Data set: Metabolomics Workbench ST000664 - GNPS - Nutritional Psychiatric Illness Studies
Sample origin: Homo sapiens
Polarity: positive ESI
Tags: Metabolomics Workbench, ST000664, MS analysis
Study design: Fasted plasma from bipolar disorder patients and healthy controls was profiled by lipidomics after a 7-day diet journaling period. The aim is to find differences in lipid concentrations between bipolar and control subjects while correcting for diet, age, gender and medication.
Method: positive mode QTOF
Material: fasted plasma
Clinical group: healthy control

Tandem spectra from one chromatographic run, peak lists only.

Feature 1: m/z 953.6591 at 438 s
184.0741 14
759.6350 100
953.6647 23

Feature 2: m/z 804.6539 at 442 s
184.0736 14
663.5818 3
746.6050 100
804.6511 21

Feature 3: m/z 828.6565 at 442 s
184.0738 16
385.2733 4
444.3245 2
770.6033 100

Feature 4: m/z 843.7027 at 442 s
184.0739 20
785.6514 100
843.7020 15

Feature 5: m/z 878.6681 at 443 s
184.0737 13
818.5428 2
820.6184 100
878.6667 18

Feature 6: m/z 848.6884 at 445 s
184.0734 13
185.0775 3
789.6155 13
790.6208 100

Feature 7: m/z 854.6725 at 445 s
184.0732 11
796.6202 100
854.6693 14

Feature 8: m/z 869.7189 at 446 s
184.0733 19
811.6653 100
869.7189 12

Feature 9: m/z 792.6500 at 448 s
184.0733 83
185.0762 27
186.0775 24
187.0801 6
607.5546 7
651.5424 22
733.5126 12
734.5789 100
789.6328 4
790.0613 5

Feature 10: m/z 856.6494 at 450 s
184.0735 16
797.6182 2
798.6297 45
856.6409 100

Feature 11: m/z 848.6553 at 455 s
184.0737 16
185.0768 1
789.6178 6
790.6215 47
848.6530 100

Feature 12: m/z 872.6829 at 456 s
184.0737 10
814.6312 100
872.6757 26

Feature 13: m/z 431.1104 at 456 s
116.9705 19
134.9784 3
152.9876 2
195.0372 96
237.0846 100

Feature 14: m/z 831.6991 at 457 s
184.0739 33
773.6494 100
831.6945 84

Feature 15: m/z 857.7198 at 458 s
184.0741 17
799.6613 100

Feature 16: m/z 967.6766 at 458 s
184.0740 13
773.6507 100
967.6793 20

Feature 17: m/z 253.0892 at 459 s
59.0635 44
88.9388 3
114.9535 2
116.9688 68
134.9798 6
152.9885 2
195.0370 100
253.0909 12

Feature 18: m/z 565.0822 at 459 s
116.9689 3
195.0362 24
268.9519 3
310.9957 4
329.0079 12
353.0436 4
371.0551 100
565.0845 8

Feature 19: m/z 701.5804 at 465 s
59.0637 23
184.0726 9
427.2930 3
429.3771 2
666.5748 1
683.5655 4
701.5781 100

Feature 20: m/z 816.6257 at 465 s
184.0738 49
185.0761 12
186.0789 8
758.5673 100

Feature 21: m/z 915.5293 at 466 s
59.0633 4
195.0353 11
253.0898 33
721.5029 100
857.4797 9
857.6261 3
915.5176 3

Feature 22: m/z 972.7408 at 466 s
262.2474 2
264.2697 14
600.5903 3
612.6040 10
630.6124 66
648.6216 13
792.6649 4
792.6904 3
810.6734 4
813.6699 2
912.6312 4
912.6609 5
954.7180 100

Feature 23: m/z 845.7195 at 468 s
184.0737 20
787.6646 100
845.7183 13

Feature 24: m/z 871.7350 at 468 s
184.0737 17
813.6802 100
871.7349 13

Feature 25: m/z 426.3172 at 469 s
86.0988 1
104.1067 1
118.9227 1
162.9480 16
180.9599 2
184.0743 2
222.0219 4
240.0328 3
264.2690 11
285.1902 1
294.1962 2
307.2073 2
382.1842 1
387.7801 2
390.3691 1
396.7972 1
404.3241 3
409.2842 1
417.3148 17
417.8198 3
426.3194 100

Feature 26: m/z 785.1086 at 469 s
184.0743 100
185.0770 5
643.6002 8
759.5344 2
760.6064 4
781.5396 2

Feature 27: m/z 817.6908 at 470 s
184.0738 19
185.0768 5
186.0777 5
187.0806 1
626.5814 1
750.5809 2
758.5743 3
759.5707 46
799.6680 3
809.6525 1
813.6777 2
817.6943 100

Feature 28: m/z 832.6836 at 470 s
184.0739 13
612.6050 3
670.6345 2
774.6359 100
803.1221 2

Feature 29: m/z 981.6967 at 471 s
184.0736 14
787.6686 100
981.6951 21

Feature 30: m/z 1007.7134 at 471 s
184.0741 13
813.6840 100
1007.7087 20

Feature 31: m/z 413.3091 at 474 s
86.0975 1
118.9208 1
136.9318 1
146.8732 1
148.8888 3
162.9461 15
180.9576 2
184.0725 2
219.0208 1
222.0198 3
232.9832 26
236.2370 3
240.0313 2
250.9939 6
264.2682 8
293.0042 33
311.0153 7
353.0426 6
378.3026 1
404.3064 23
404.8101 2
413.3118 100

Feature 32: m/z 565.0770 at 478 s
116.9680 2
195.0357 21
268.9468 2
310.9989 4
329.0076 10
353.0422 3
371.0518 100
565.0805 8

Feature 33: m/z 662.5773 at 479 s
215.1760 2
257.2481 2
271.2454 5
289.2548 7
313.2729 13
315.2667 3
335.2549 2
337.2744 21
339.2881 54
345.2756 3
363.2875 27
365.3047 12
389.3026 9
553.4882 2
626.5864 4
627.5323 97
644.6018 7
645.5424 66
662.5695 100

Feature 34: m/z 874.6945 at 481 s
184.0731 29
815.6994 4
816.6535 100

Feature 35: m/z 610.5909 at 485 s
59.0627 10
266.9978 3
311.2626 6
313.2778 16
337.2641 13
355.0625 21
400.9749 14
575.5040 100
578.8105 8

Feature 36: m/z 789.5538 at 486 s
116.9678 5
125.0001 2
184.0738 100
185.0771 11
186.0778 3
195.0367 95
771.6664 4
787.0919 3
789.5528 18

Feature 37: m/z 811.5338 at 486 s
184.0736 43
217.0171 39
262.2529 7
263.2581 4
264.2694 2
613.6080 4
617.5081 100
628.5358 5
628.5946 6
630.6133 2
631.6226 19
649.6277 3
751.5750 3
752.5267 3
752.5895 15
793.6740 47
811.5390 40

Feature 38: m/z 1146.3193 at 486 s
221.0878 1
281.0509 3
341.0182 4
355.0672 13
371.1040 14
429.0912 11
445.1212 8
503.0926 1
503.1097 2
519.1571 2
550.6269 22
551.6274 22
823.6555 2
824.6789 1
835.6646 4
836.6750 1
873.2108 2
876.6633 1
889.2484 1
1095.2729 2
1111.2911 13
1146.3239 100

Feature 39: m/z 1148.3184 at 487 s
281.0536 2
355.0676 6
356.0742 3
371.1047 11
372.1117 3
373.1015 4
429.0928 7
430.0916 4
431.0770 2
431.0929 3
445.1122 2
445.1309 2
447.1175 2
503.1038 2
521.1472 2
551.6459 2
552.6348 3
839.6395 2
850.6576 4
1113.2819 12
1113.3472 2
1148.3170 100

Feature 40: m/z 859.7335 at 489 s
184.0733 15
801.6818 100
859.7325 16

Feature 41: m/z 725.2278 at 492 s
59.0629 15
195.0334 2
427.0101 17
445.0239 5
448.9885 1
451.3367 1
603.0322 14
621.0385 43
643.5254 12
665.0047 4
666.4955 1
725.2252 100

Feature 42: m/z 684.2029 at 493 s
73.0481 1
147.0658 1
207.0340 3
221.0850 5
239.1030 1
266.9990 2
281.0527 4
295.1040 1
341.0191 18
355.0726 10
359.0328 2
400.9734 1
400.9898 1
429.0861 28
445.1321 1
447.1040 1
474.9947 1
489.0512 1
651.1509 1
682.0469 1
684.2010 100

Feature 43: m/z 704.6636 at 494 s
59.0629 11
184.0733 5
185.0741 1
628.5903 2
628.6193 1
646.6090 1
704.6614 100

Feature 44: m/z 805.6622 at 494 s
59.0642 7
184.0727 100
185.0755 25
186.0792 20
187.0812 7
195.0316 5
622.4803 11
626.5571 6
643.5232 10
745.5007 11
746.4727 15
747.6008 5
750.5961 5
752.4733 5
764.5847 16
787.6638 28
787.6921 10
801.6811 21
801.7033 13
802.6793 5

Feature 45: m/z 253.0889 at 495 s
59.0635 44
88.9376 2
114.9536 3
116.9684 70
134.9788 7
152.9897 3
195.0367 100
253.0912 10

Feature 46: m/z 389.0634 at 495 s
116.9683 28
134.9790 4
195.0358 100
371.0526 20
389.0658 6

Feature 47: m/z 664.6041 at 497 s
263.2367 2
264.2667 7
337.2730 18
339.2876 23
365.3051 19
367.3184 20
555.5215 2
616.6087 2
628.6030 6
629.5458 100
646.6103 25
647.5542 22

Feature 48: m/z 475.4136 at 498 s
57.0693 4
107.0489 54
149.0593 97
163.1130 21
165.0939 6
167.0689 46
205.1171 7
307.1120 9
324.2206 12
363.1686 9
419.2415 20
419.3486 100
440.3491 14
445.8183 17
475.4088 65

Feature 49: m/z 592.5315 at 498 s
59.0638 71
237.2394 19
238.2459 12
426.3185 58
427.0233 17
448.9947 34
533.3270 42
534.3413 18
534.3615 100
574.5807 38

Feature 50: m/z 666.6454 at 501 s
59.0632 8
263.2399 1
264.2698 2
282.2787 2
300.2887 2
311.2968 2
318.3024 1
337.2743 5
339.2869 1
341.2889 1
369.3435 10
408.3914 1
524.9761 1
590.5865 2
606.9753 1
630.6173 2
631.5609 16
648.6238 16
649.5587 3
666.6439 100

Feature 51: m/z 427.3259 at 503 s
86.1002 2
104.1059 1
118.9195 2
136.9333 2
162.9478 15
180.9568 3
184.0757 1
217.0157 1
222.0196 5
232.9865 2
240.0332 3
264.2699 13
286.1974 1
286.6924 1
295.2007 3
322.2112 1
397.8046 1
406.3312 2
418.3190 21
418.8280 2
427.3255 100

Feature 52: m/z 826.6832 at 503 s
184.0737 30
654.6104 12
778.6019 28
815.6940 100
816.6949 7

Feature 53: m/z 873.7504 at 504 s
184.0739 16
815.6964 100
873.7469 17

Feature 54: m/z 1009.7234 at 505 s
184.0735 12
815.6955 100
1009.7252 24

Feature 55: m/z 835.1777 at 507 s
184.0734 1
361.2713 1
371.0550 1
392.3870 1
474.3678 1
518.8584 1
519.3605 1
565.0805 1
614.6211 3
615.6229 2
632.6276 4
633.6353 2
652.6020 1
776.5902 4
794.5626 1
805.1301 1
805.6351 6
815.6913 1
816.6950 1
832.5793 1
833.6579 1
835.1713 100

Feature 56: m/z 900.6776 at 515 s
59.0636 1
184.0718 1
195.0357 4
253.0888 15
695.6416 1
706.6188 1
706.6804 3
717.6098 4
840.6731 1
840.6998 1
841.6048 18
842.6625 1
900.6744 100

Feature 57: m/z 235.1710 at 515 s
57.0716 7
57.0793 2
97.9896 1
108.9260 1
114.9531 6
116.9694 5
123.0414 3
130.9838 1
132.9692 2
156.0766 4
157.0050 13
179.1042 31
193.0223 10
198.9240 2
217.0162 13
217.0292 3
217.1063 1
218.1150 6
235.1691 100

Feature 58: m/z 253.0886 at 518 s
59.0639 49
88.9373 4
114.9527 3
116.9687 73
134.9799 6
152.9899 3
195.0375 100

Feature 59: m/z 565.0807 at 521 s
116.9673 2
195.0357 21
268.9500 3
310.9975 4
329.0067 12
353.0421 3
371.0543 100
565.0800 9

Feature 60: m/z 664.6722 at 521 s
59.0628 12
278.2880 11
279.2890 14
280.2944 4
296.2902 4
339.2890 2
377.2441 4
496.2716 2
552.3271 3
578.6528 2
606.6271 3
608.4074 7
616.6498 2
628.6323 12
629.5280 12
629.5457 4
629.5593 4
646.5432 3
646.6371 56
647.5401 9
647.5659 4
664.6699 100

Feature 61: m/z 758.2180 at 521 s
147.0657 1
184.0731 15
207.0314 1
221.0838 3
266.9993 1
281.0504 13
299.0656 2
326.9622 1
341.0181 7
355.0687 5
359.0261 1
415.0365 5
429.0883 9
503.1072 10
755.7968 1
758.2175 100

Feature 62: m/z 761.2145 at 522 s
147.0661 1
184.0729 28
185.0776 5
221.0800 2
281.0518 4
282.0545 3
283.0530 4
342.0147 2
356.0676 2
357.0645 3
371.0522 2
415.0487 1
429.0888 2
430.0914 2
431.0909 2
432.0926 3
504.1022 3
505.1089 2
506.0960 4
506.1274 3
744.1796 2
761.2170 100

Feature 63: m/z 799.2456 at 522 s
59.0630 8
184.0731 5
217.0187 55
393.0457 3
411.0461 100
587.0549 12
605.0742 36
781.0521 2
781.0902 5
799.2451 85
